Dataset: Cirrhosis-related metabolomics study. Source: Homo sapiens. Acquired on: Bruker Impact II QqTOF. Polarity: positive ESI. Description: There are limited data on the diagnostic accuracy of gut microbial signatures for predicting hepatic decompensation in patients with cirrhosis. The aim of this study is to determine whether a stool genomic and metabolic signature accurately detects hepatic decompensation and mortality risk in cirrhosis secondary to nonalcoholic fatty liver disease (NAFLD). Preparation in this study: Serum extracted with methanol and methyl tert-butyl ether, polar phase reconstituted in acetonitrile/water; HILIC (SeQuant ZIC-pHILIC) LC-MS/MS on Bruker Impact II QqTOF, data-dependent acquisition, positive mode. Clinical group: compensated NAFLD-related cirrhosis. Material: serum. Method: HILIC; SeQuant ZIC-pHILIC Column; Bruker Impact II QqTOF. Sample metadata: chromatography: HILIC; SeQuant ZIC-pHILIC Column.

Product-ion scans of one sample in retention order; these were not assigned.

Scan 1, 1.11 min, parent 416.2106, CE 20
mass_to_charge = [119.086]
relInt = [1.000]

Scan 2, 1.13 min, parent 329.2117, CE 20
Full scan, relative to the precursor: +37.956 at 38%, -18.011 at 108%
mass_to_charge = [91.055,149.023,329.211]
relInt = [1.000,0.270,0.288]

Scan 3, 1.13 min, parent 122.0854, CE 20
mass_to_charge = [122.096]
relInt = [1.000]

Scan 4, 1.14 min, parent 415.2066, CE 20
mass_to_charge = [119.085]
relInt = [1.000]

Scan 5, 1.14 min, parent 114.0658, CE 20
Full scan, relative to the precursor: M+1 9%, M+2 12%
mass_to_charge = [70.066,114.067]
relInt = [0.729,1.000]

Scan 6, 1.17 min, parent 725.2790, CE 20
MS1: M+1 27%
mass_to_charge = [363.172,419.237,475.297,476.300,725.277]
relInt = [0.346,0.640,1.000,0.235,0.190]

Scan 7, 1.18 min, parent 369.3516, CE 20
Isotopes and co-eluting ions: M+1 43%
mass_to_charge = [95.085,369.352]
relInt = [0.427,1.000]

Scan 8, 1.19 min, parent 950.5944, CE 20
mass_to_charge = [419.237,473.958,475.299,476.304,477.312,950.591]
relInt = [0.227,0.113,1.000,0.374,0.078,0.229]

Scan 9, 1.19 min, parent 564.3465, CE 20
mass_to_charge = [90.055,363.174,475.302,564.345]
relInt = [1.000,0.552,0.479,0.565]

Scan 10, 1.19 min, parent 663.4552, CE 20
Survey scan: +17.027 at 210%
mass_to_charge = [607.394,663.454]
relInt = [0.505,1.000]

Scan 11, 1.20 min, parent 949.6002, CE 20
mass_to_charge = [419.236,475.298,476.302,477.303,949.595]
relInt = [0.186,1.000,0.351,0.091,0.365]

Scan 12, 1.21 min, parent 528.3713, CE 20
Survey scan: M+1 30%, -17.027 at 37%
mass_to_charge = [114.066,165.091,245.052,511.346]
relInt = [0.369,0.392,0.358,1.000]

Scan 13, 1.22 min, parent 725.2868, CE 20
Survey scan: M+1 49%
mass_to_charge = [363.175,419.236,420.243,475.298,476.304]
relInt = [0.185,0.521,0.230,1.000,0.194]

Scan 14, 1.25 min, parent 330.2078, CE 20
mass_to_charge = [91.055]
relInt = [1.000]

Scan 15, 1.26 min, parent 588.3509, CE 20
mass_to_charge = [114.066]
relInt = [1.000]

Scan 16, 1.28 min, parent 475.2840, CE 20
mass_to_charge = [307.110,363.173,364.176,419.236]
relInt = [0.373,1.000,0.197,0.639]

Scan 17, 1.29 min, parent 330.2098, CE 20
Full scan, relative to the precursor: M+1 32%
mass_to_charge = [91.054]
relInt = [1.000]

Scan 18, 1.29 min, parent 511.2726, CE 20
mass_to_charge = [511.274]
relInt = [1.000]

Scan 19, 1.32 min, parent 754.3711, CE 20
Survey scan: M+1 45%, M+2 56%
mass_to_charge = [271.205,288.232,289.237,290.250,388.217]
relInt = [0.342,1.000,0.178,0.152,0.129]

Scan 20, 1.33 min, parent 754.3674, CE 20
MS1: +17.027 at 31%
mass_to_charge = [271.206,288.233,289.235,290.248,388.217]
relInt = [0.378,1.000,0.272,0.201,0.228]

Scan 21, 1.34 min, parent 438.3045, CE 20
mass_to_charge = [71.087,95.086,155.009,419.256,421.272,422.275]
relInt = [0.234,0.218,1.000,0.315,0.662,0.199]

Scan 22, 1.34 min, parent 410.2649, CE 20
mass_to_charge = [126.022,155.009,393.239]
relInt = [0.532,0.685,1.000]

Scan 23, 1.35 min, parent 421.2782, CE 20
mass_to_charge = [171.136]
relInt = [1.000]

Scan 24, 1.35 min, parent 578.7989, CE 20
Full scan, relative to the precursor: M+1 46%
mass_to_charge = [271.206,288.234]
relInt = [0.788,1.000]

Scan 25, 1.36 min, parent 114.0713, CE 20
mass_to_charge = [114.067]
relInt = [1.000]

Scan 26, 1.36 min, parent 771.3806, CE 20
mass_to_charge = [271.207,288.232]
relInt = [0.259,1.000]

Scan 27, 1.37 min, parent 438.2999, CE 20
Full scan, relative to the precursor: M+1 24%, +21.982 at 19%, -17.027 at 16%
mass_to_charge = [71.086,81.071,83.086,95.086,97.102,98.984,109.102,155.010,265.251,267.269,419.257,420.263,421.272,422.278]
relInt = [0.098,0.115,0.071,0.113,0.088,0.069,0.114,1.000,0.148,0.109,0.232,0.072,0.771,0.183]

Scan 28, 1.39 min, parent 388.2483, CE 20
mass_to_charge = [126.022]
relInt = [1.000]

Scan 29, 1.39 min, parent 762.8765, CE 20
mass_to_charge = [288.232]
relInt = [1.000]

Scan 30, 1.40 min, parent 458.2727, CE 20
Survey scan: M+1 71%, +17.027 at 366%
mass_to_charge = [155.011,287.238,441.244]
relInt = [0.530,1.000,0.709]

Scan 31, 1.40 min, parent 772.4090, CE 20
mass_to_charge = [288.233]
relInt = [1.000]

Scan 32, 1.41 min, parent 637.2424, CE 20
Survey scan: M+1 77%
mass_to_charge = [250.990]
relInt = [1.000]

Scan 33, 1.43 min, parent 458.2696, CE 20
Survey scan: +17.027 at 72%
mass_to_charge = [98.985,155.010,203.176,269.229,287.237,289.253,441.238,443.253]
relInt = [0.498,1.000,0.457,0.548,0.777,0.427,0.935,0.425]

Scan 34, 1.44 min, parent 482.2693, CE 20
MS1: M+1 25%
mass_to_charge = [90.057,133.099,155.010,311.236,482.272]
relInt = [0.319,0.342,1.000,0.515,0.288]

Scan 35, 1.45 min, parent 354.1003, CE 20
mass_to_charge = [274.143,354.101]
relInt = [0.840,1.000]

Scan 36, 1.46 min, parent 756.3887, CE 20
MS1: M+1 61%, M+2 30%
mass_to_charge = [271.206,288.233,289.239,388.217]
relInt = [0.370,1.000,0.215,0.325]

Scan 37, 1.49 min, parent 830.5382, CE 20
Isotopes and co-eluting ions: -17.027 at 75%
mass_to_charge = [155.009,393.241,394.244,410.268,411.272,419.256,420.263,421.272,422.274,436.284,437.285,438.300,439.301,811.500,813.500,814.506]
relInt = [0.137,1.000,0.158,0.775,0.241,0.385,0.190,0.540,0.126,0.606,0.146,0.619,0.153,0.103,0.165,0.124]

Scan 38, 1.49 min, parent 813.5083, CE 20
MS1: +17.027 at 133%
mass_to_charge = [155.009,265.251,393.241,394.245,419.256,420.260,421.273,422.277,813.516]
relInt = [0.488,0.105,1.000,0.219,0.322,0.111,0.672,0.148,0.232]

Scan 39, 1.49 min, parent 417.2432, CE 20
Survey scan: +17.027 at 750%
mass_to_charge = [119.085,155.009]
relInt = [0.525,1.000]

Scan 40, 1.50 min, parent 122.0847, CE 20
mass_to_charge = [122.097]
relInt = [1.000]

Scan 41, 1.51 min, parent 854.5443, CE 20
mass_to_charge = [155.010,417.244,419.256,420.261,421.273,434.267,436.284,437.287,438.301,460.283]
relInt = [0.250,0.258,1.000,0.235,0.784,0.878,0.918,0.233,0.631,0.261]

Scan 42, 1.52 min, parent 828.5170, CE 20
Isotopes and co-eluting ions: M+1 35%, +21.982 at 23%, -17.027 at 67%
mass_to_charge = [155.010,263.240,393.241,394.245,410.268,411.270,417.241,418.248,419.257,420.261,421.272,422.276,434.267,435.272,436.284,437.283,438.301,439.308,811.491,813.507,814.508]
relInt = [0.224,0.099,0.999,0.244,1.000,0.201,0.245,0.089,0.578,0.163,0.502,0.151,0.447,0.150,0.662,0.131,0.522,0.129,0.131,0.179,0.108]

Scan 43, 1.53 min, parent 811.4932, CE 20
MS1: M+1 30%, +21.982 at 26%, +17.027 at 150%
mass_to_charge = [155.009,393.241,394.246,417.240,419.256,420.260,421.272,422.278,811.487]
relInt = [0.517,1.000,0.336,0.142,0.453,0.161,0.558,0.115,0.129]

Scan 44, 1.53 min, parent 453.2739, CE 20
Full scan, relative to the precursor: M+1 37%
mass_to_charge = [155.010,393.244]
relInt = [0.563,1.000]

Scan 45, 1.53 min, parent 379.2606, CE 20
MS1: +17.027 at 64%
mass_to_charge = [155.009,365.210]
relInt = [0.760,1.000]

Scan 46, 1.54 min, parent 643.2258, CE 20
mass_to_charge = [250.987,393.240,410.268,438.302]
relInt = [1.000,0.862,0.505,0.448]

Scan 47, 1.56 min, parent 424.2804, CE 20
mass_to_charge = [83.086,97.102,98.984,155.009,206.046,223.073,407.258]
relInt = [0.130,0.151,0.271,1.000,0.334,0.202,0.164]

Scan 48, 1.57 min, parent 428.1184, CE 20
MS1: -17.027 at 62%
mass_to_charge = [119.084,206.047,207.049,223.074,224.078]
relInt = [0.072,1.000,0.064,0.480,0.070]

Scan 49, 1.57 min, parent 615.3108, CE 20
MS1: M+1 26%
mass_to_charge = [393.241,394.245,410.268,411.269]
relInt = [0.798,0.204,1.000,0.298]

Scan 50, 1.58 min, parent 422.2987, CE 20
mass_to_charge = [98.985,155.010,171.138,405.280]
relInt = [0.279,1.000,0.180,0.135]

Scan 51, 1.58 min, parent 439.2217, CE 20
mass_to_charge = [71.086,81.071,83.086,85.101,95.087,97.102,98.985,109.101,111.118,123.118,155.009,156.013,267.268,420.260,421.272,422.276,439.227]
relInt = [0.096,0.075,0.066,0.081,0.099,0.050,0.113,0.084,0.047,0.046,1.000,0.061,0.132,0.111,0.958,0.242,0.049]
